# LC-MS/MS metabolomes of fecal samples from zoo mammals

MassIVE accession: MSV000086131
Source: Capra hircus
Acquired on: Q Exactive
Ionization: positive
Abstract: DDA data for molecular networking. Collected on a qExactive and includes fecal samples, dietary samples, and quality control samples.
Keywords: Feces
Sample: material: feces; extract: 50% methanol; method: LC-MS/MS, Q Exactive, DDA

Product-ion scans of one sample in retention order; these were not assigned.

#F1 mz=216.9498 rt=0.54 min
strong (>30%): 149.0121 131.0015 177.0069 200.9728 190.9885
medium (5-30%): 195.0175 167.0227 84.9596 178.0099 56.9651

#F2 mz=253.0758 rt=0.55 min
strong (>30%): 234.9607 216.9504
medium (5-30%): 161.0294 84.9596
weak (<5%): 235.9624 234.9985 188.9554 206.9659 207.0711 234.9266

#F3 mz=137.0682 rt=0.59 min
strong (>30%): 137.0685 104.9922
medium (5-30%): 62.9820 91.0543
weak (<5%): 88.9972 106.9202 119.9878

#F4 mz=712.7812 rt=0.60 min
strong (>30%): 96.9218 112.8956 80.9478 98.9189 216.9224 114.8932
medium (5-30%): 206.8936 272.7949 256.8203 274.7915

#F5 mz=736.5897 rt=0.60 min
strong (>30%): 96.9218 256.8202 80.9478 258.8174
medium (5-30%): 254.8231 270.7977 198.8619 196.8649 82.9448 272.7948

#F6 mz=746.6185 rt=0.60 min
strong (>30%): 96.9217 98.9190
medium (5-30%): 270.7968 80.9480 258.8172 254.8227 272.7943 256.8206 212.8383 198.8617

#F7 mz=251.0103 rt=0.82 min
strong (>30%): 176.9743
medium (5-30%): 251.0105 202.9899 160.9794 175.9770 158.9634 59.0495 128.9530 98.9843 205.0384

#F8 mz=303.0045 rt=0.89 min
strong (>30%): 303.0061 229.0183 223.0488 205.0381
medium (5-30%): 199.0078 255.0338 211.0078 149.0122 180.9970
weak (<5%): 211.0550

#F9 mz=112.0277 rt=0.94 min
strong (>30%): 84.0149 93.0202
medium (5-30%): 75.0096 56.9650 90.0149
weak (<5%): 99.0202 57.0338 70.0287 83.0341 92.0391

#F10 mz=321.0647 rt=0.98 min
strong (>30%): 229.0184 246.9790 228.9686
medium (5-30%): 199.0078 211.0076 149.0125
weak (<5%): 228.0228 247.0293 154.9813 131.0017

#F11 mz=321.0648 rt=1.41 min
strong (>30%): 229.0183 246.9788
medium (5-30%): 228.9682 221.0107 199.0080 211.0084
weak (<5%): 164.9846 154.9823 228.0240 180.9973

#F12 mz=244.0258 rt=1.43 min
strong (>30%): 221.0104
medium (5-30%): 202.9999 164.9847 198.1123
weak (<5%): 226.0355 158.9811 202.9701 244.0265 226.0708 226.1069
